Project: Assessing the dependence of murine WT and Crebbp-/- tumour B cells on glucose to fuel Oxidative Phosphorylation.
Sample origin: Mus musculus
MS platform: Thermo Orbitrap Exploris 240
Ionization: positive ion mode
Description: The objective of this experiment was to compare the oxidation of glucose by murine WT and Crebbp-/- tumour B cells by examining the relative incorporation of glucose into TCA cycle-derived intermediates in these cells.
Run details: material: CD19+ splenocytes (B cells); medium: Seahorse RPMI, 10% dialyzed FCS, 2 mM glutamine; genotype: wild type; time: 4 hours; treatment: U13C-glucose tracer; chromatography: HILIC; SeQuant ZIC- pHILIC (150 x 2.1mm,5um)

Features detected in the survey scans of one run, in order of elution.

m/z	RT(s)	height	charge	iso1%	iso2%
195.123	1291	6.6e4	-	-	-
98.071	1295	7.2e5	-	-	-
122.097	1295	5.6e5	-	-	-
119.082	1295	3.5e5	-	-	-
124.087	1295	2.7e5	-	-	-
144.077	1295	4.9e4	-	-	-
215.094	1297	6.3e4	-	-	-
125.082	1298	1.4e5	-	-	-
194.085	1299	7.3e5	-	-	-
195.123	1300	6.8e4	-	-	-
85.076	1303	8.2e5	-	-	-
98.071	1303	5.3e5	-	-	-
103.087	1303	4.0e5	-	-	-
124.087	1303	2.3e5	-	-	-
101.071	1303	1.7e5	-	-	-
161.110	1303	5.5e4	-	-	-
195.123	1304	7.9e4	-	-	-
215.094	1304	6.1e4	-	-	-
195.123	1308	6.8e4	-	-	-
212.088	1309	1.2e5	-	-	-
215.094	1311	6.5e4	-	-	-
103.087	1312	5.5e5	-	-	-
98.071	1312	5.4e5	-	-	-
110.071	1312	9.7e4	-	-	-
122.071	1312	9.4e4	-	-	-
125.082	1312	7.1e4	-	-	-
97.076	1312	5.7e4	-	-	-
137.082	1312	5.5e4	-	-	-
115.087	1312	5.2e4	-	-	-
142.098	1312	4.6e4	-	-	-
100.078	1313	9.6e4	-	-	-
119.082	1314	2.2e5	-	-	-
124.087	1314	1.9e5	-	-	-
195.123	1316	7.6e4	-	-	-
103.087	1324	5.4e5	-	-	-
147.092	1325	1.0e6	-	-	-
241.143	1325	4.3e4	-	-	-
194.085	1326	7.3e5	-	-	-
215.094	1326	6.9e4	-	-	-
98.071	1328	7.5e5	-	-	-
103.087	1328	7.3e5	-	-	-
124.087	1328	2.6e5	-	-	-
101.071	1328	1.7e5	-	-	-
122.071	1328	1.2e5	-	-	-
195.123	1328	6.6e4	-	-	-
97.076	1328	6.5e4	-	-	-
147.092	1332	1.0e6	-	-	-
85.076	1337	3.4e5	-	-	-
98.071	1337	3.3e5	-	-	-
103.087	1337	2.1e5	-	-	-
195.123	1337	7.5e4	-	-	-
147.092	1339	1.0e6	-	-	-
194.085	1340	8.2e5	-	-	-
98.071	1341	6.4e5	-	-	-
103.087	1341	5.9e5	-	-	-
124.087	1341	2.4e5	-	-	-
122.071	1341	1.2e5	-	-	-
195.123	1341	7.9e4	-	-	-
124.087	1344	1.8e5	-	-	-
98.071	1345	3.8e5	-	-	-
101.071	1345	1.6e5	-	-	-
95.061	1347	9.1e5	-	-	-
111.092	1347	4.3e4	-	-	-
194.085	1348	7.7e5	-	-	-
100.078	1351	1.1e5	-	-	-
147.092	1352	1.0e6	-	-	-
98.071	1354	4.7e5	-	-	-
195.123	1355	6.9e4	-	-	-
98.071	1359	9.1e5	-	-	-
101.071	1359	3.7e5	-	-	-
124.087	1359	3.2e5	-	-	-
110.071	1359	2.4e5	-	-	-
125.082	1359	2.0e5	-	-	-
122.071	1359	2.0e5	-	-	-
126.103	1359	1.7e5	-	-	-
172.072	1359	1.7e5	-	-	-
115.087	1359	1.3e5	-	-	-
97.076	1359	1.2e5	-	-	-
86.080	1359	1.1e5	-	-	-
86.084	1359	9.5e4	-	-	-
137.082	1359	9.2e4	-	-	-
76.039	1359	7.9e4	-	-	-
144.077	1359	6.9e4	-	-	-
84.056	1359	6.8e4	-	-	-
111.092	1359	6.4e4	-	-	-
195.123	1359	6.2e4	-	-	-
142.098	1359	5.0e4	-	-	-
99.092	1359	4.9e4	-	-	-
95.061	1360	9.0e5	-	-	-
339.170	1361	7.3e4	-	-	-
383.160	1361	5.8e4	-	-	-
194.085	1363	8.1e5	-	-	-
118.086	1366	3.5e5	-	-	-
215.094	1366	8.0e4	-	-	-
194.085	1369	8.8e5	-	-	-
103.087	1370	9.1e5	-	-	-
98.071	1370	3.9e5	-	-	-
101.071	1370	2.4e5	-	-	-
87.055	1371	8.9e4	-	-	-
